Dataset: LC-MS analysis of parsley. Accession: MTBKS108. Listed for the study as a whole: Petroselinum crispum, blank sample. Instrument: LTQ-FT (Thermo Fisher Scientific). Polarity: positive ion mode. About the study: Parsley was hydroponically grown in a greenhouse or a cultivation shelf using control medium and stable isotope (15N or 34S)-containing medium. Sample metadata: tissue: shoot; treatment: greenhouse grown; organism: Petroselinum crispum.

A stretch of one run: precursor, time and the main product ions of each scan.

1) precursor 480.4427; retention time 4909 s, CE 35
362.783,100.0 391.266,49.2 401.262,35.7
407.233,45.6 412.758,29.4 420.923,55.8
423.460,50.7 434.373,27.4 462.344,74.6
463.171,44.6

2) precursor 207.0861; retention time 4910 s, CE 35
88.874,17.6 128.944,30.1 133.069,48.1
144.998,31.2 146.976,25.8 150.997,100.0
176.054,18.1 177.109,12.7 179.038,7.8
189.064,81.4

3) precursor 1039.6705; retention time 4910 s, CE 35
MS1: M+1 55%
502.456,39.2 520.313,100.0 534.372,6.7
623.347,7.7

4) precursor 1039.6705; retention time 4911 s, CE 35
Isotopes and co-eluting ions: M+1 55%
502.419,32.0 503.383,27.8 520.303,100.0
521.414,71.6 534.449,7.8 535.358,5.2
623.223,4.8 624.270,4.9 703.230,2.6
981.801,2.4

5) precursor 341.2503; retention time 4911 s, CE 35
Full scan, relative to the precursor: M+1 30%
121.105,2.8 135.038,3.4 149.089,2.4
187.053,2.3 247.216,5.1 305.288,4.2
323.242,100.0

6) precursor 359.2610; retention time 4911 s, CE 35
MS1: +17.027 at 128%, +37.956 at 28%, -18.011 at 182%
240.064,8.7 265.290,8.7 271.185,20.7
279.782,7.8 287.335,7.6 323.354,11.6
340.685,85.5 341.392,100.0 342.255,5.5
350.009,6.7

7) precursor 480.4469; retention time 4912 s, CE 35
259.753,24.7 279.243,20.2 296.297,18.6
392.421,52.2 420.412,17.6 423.327,27.9
444.100,18.2 462.388,100.0 463.275,45.9
472.007,30.5

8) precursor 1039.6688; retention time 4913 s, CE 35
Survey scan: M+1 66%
502.338,41.5 503.394,27.2 520.353,100.0
521.365,81.8 534.335,7.3 623.341,12.2
624.322,7.0 878.317,2.1 981.356,2.8
1021.967,3.7

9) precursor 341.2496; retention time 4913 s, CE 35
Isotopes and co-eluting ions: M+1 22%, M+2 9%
109.017,2.5 121.022,4.4 135.126,3.8
147.003,2.2 149.071,2.6 161.046,2.6
175.108,2.4 217.029,2.2 305.256,3.4
323.214,100.0

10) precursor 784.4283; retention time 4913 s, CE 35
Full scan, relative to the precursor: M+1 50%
603.942,3.7 604.555,15.9 622.332,100.0
766.243,2.2

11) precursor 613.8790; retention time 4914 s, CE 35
281.093,72.9 325.341,85.8 350.848,70.7
421.396,64.6 479.518,63.9 483.260,80.0
553.273,59.0 585.292,100.0 595.554,87.6
596.675,72.4

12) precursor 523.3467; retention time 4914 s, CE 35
183.971,12.1 185.010,6.5 186.014,6.6
321.147,2.4 463.442,2.2 503.340,8.0
505.368,100.0

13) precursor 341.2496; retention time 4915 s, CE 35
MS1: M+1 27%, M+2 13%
121.045,3.5 135.070,3.8 149.130,2.2
247.271,4.6 323.234,100.0

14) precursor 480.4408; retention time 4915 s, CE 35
223.138,13.4 299.192,21.4 318.969,13.4
369.309,14.7 380.243,13.4 391.147,20.0
406.480,14.7 420.132,18.5 422.983,51.9
462.178,100.0

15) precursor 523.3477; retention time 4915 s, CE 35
184.164,14.9 185.030,14.9 186.136,9.7
465.321,2.9 503.371,8.8 505.305,100.0

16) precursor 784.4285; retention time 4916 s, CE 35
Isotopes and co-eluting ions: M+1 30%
604.392,14.0 622.358,100.0

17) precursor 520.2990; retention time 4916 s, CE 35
183.999,32.1 502.343,100.0

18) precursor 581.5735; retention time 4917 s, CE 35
249.222,18.0 407.347,22.1 463.501,18.4
507.609,20.3 521.315,25.9 531.811,20.3
545.254,20.0 549.274,31.3 553.375,26.5
563.398,100.0

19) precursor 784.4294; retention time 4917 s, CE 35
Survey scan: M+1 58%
604.369,15.7 621.826,7.0 622.451,100.0

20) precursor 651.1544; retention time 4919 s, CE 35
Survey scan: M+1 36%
271.038,100.0 433.112,5.9 475.048,4.1
519.156,68.1 565.065,4.9 633.253,2.3

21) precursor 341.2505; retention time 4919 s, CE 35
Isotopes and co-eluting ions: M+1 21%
205.150,2.9 307.294,6.4 325.200,100.0

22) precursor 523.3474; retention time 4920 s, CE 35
184.054,13.8 185.098,12.0 186.107,12.7
187.028,2.0 365.211,2.1 463.363,2.2
487.141,2.4 503.444,7.4 504.877,7.3
505.495,100.0

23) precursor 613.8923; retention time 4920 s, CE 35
409.388,30.6 420.963,46.3 425.334,49.8
467.309,35.4 483.016,48.1 553.511,34.2
568.370,42.4 577.506,30.2 595.184,100.0
596.437,81.8

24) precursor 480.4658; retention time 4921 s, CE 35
198.165,34.4 299.217,91.8 315.164,38.1
320.831,36.1 394.827,33.3 423.025,31.5
442.203,28.7 451.926,32.9 462.395,100.0
463.082,35.2

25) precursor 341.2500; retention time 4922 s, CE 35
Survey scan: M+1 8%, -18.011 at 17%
108.881,2.1 205.165,2.1 301.353,2.8
307.212,5.3 324.679,8.3 325.285,100.0

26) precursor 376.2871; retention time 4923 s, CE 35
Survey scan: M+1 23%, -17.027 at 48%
226.155,78.5 262.878,16.6 286.712,10.6
291.302,11.2 319.309,35.2 319.982,100.0
330.061,14.6 340.156,20.4 358.346,25.5
359.332,19.6

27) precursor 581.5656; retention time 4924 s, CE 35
385.381,25.8 395.126,30.0 409.213,19.0
423.327,23.6 491.731,26.3 500.479,24.5
521.237,35.0 525.132,22.0 550.530,21.1
563.165,100.0

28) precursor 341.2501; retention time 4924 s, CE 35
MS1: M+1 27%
247.224,2.4 307.263,6.1 325.171,100.0

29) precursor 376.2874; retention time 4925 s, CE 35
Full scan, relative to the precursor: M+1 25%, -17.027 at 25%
196.835,16.2 226.120,100.0 264.305,35.9
301.837,11.4 319.085,41.2 320.096,84.5
321.863,10.5 329.750,20.1 335.413,11.5
357.823,12.1

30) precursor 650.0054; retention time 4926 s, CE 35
271.123,100.0 272.218,18.9 355.227,13.3
371.144,13.2 457.382,20.9 475.508,30.7
537.234,19.2 578.573,19.8 631.334,46.0
632.400,20.7

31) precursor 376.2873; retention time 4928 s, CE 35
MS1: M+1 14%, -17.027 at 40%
170.126,7.9 173.082,6.4 232.092,7.0
263.185,15.6 264.105,9.9 284.773,8.2
318.995,40.5 320.263,100.0 358.309,31.0
359.406,6.6

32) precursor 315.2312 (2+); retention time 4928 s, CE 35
173.262,14.8 175.111,87.4 185.190,13.4
225.026,13.6 255.166,60.6 265.088,20.9
273.202,14.6 283.174,100.0 296.424,11.6
297.265,74.5

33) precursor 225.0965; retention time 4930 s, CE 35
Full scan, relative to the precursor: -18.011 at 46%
165.068,24.9 169.046,20.2 179.176,19.4
183.066,63.2 183.968,43.4 189.091,18.1
192.044,17.5 197.177,34.7 207.035,100.0
209.015,28.6

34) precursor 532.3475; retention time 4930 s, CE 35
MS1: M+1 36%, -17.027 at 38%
261.208,32.5 262.029,15.0 352.843,26.6
431.297,36.7 475.454,16.0 487.315,66.7
496.058,25.0 502.567,18.1 514.401,100.0
515.374,46.1

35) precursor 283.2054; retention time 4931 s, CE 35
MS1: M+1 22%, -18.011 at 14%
149.101,14.1 173.018,13.7 209.145,20.4
213.211,12.4 223.114,20.1 225.074,22.3
227.071,14.8 237.190,12.5 255.265,54.1
265.157,100.0

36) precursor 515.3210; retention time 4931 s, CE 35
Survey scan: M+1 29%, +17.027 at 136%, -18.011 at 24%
249.078,15.9 318.798,19.4 321.327,20.2
403.365,36.0 441.007,47.5 443.503,19.8
451.311,21.1 471.015,65.0 485.345,27.1
497.277,100.0

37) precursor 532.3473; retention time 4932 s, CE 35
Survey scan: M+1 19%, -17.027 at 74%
205.086,9.1 311.772,7.6 353.319,35.8
356.430,10.5 386.426,9.1 487.062,16.6
489.032,17.9 497.170,19.8 514.362,100.0
515.362,28.1

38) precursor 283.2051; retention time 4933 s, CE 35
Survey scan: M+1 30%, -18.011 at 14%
149.063,11.3 173.024,17.4 195.184,11.5
209.185,14.5 212.985,13.5 223.138,19.0
225.183,16.4 227.163,14.9 255.104,50.8
265.215,100.0

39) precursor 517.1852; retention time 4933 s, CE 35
161.084,29.9 180.168,13.6 271.232,27.7
291.252,14.8 317.275,14.7 323.282,51.9
366.823,17.6 473.566,34.9 498.199,44.7
499.221,100.0

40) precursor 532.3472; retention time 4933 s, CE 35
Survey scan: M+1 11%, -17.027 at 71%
225.276,13.9 261.316,33.5 315.222,11.3
338.294,17.8 353.269,28.7 372.199,11.9
431.400,13.0 455.257,17.6 470.371,14.8
514.468,100.0

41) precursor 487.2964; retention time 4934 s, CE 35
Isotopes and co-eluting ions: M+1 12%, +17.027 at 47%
375.210,39.1 431.164,100.0 469.349,3.1

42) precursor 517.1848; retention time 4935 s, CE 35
255.311,11.8 269.140,12.5 271.171,58.2
291.106,47.7 310.953,10.8 323.178,100.0
430.079,12.9 443.321,12.0 459.259,15.6
499.320,36.0

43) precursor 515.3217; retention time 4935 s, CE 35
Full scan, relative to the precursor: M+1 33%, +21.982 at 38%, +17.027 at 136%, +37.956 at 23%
255.010,21.8 297.270,52.3 323.319,21.1
329.177,19.8 333.235,24.6 373.109,21.5
385.244,18.3 483.349,100.0 497.358,88.5
498.235,17.1

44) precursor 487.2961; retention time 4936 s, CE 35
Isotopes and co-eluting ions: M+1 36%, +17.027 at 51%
375.205,40.8 431.138,100.0 469.239,4.8

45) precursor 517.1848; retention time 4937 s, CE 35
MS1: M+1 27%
193.090,4.9 271.046,13.2 291.271,36.2
323.190,100.0 413.285,7.3 416.319,6.2
459.482,5.6 481.262,11.5 487.651,4.8
499.520,28.0

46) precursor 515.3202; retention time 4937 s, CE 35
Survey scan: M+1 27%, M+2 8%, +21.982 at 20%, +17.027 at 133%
161.063,52.3 205.106,64.0 297.142,41.0
323.103,29.8 351.189,24.5 441.244,28.8
478.679,26.3 479.983,36.9 483.341,100.0
497.363,64.8

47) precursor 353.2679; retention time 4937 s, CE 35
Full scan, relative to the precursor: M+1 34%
137.007,4.3 149.041,4.3 159.115,4.4
173.146,4.0 186.874,4.7 243.204,23.2
261.269,100.0 279.246,6.6 309.318,4.4
335.299,45.5

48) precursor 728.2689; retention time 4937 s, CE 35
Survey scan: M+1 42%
531.307,29.8 592.087,28.2 598.635,41.5
640.167,44.6 670.737,43.3 687.081,29.3
690.944,28.7 709.692,100.0 710.608,77.3
719.042,29.4

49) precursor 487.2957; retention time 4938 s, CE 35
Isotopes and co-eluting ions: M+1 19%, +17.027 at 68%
375.267,37.8 431.211,100.0 469.421,3.3

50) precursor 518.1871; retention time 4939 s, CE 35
220.885,19.8 271.138,19.7 291.182,21.6
324.261,34.3 346.256,16.3 429.488,17.7
431.168,24.8 487.062,100.0 499.653,24.3
500.568,46.2

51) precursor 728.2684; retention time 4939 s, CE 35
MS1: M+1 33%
417.254,52.1 501.403,68.5 513.131,60.4
531.353,87.4 552.251,64.7 667.458,56.5
681.829,57.5 708.907,46.0 709.885,100.0
711.721,43.4

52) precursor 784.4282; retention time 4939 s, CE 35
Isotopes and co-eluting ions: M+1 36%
604.357,2.9 605.364,15.8 622.318,19.4
623.381,100.0 767.336,2.0

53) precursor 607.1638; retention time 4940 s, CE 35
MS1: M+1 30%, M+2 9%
271.121,100.0 313.075,2.1 457.109,2.0
475.098,61.3

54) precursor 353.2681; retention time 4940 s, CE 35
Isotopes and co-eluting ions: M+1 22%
122.968,5.7 149.011,4.7 243.251,22.1
261.248,100.0 279.203,8.2 295.257,6.1
311.382,6.8 325.297,5.1 334.847,6.1
336.381,7.3

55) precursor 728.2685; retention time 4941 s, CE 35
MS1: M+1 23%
531.321,89.6 598.364,64.1 667.428,46.7
668.629,44.5 679.512,40.5 683.568,50.7
691.849,58.1 709.612,100.0 710.576,49.1
718.524,47.4

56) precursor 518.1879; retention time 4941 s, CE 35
238.927,24.2 291.764,19.9 323.107,59.6
324.136,100.0 347.012,18.6 372.339,28.5
459.464,33.1 486.889,50.7 499.341,32.7
500.296,90.8

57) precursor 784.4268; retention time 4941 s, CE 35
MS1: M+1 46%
604.558,4.1 605.456,13.9 622.334,20.1
623.433,100.0

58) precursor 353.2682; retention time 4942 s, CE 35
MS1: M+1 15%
151.190,7.7 161.112,4.9 191.068,5.2
243.247,30.2 261.289,100.0 279.190,11.9
295.278,8.7 317.260,8.8 325.318,7.9
335.233,47.5

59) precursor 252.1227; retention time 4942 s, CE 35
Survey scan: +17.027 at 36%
128.994,20.2 150.965,100.0 187.934,8.0
193.127,100.0 208.246,11.2 210.260,13.6
224.163,31.0 234.152,34.1 237.079,10.2
238.009,37.7

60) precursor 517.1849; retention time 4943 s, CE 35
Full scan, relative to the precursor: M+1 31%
178.982,24.4 271.184,16.9 291.258,28.3
292.023,43.8 312.126,15.4 323.142,35.9
324.121,100.0 487.323,39.7 499.270,15.4
500.483,45.6
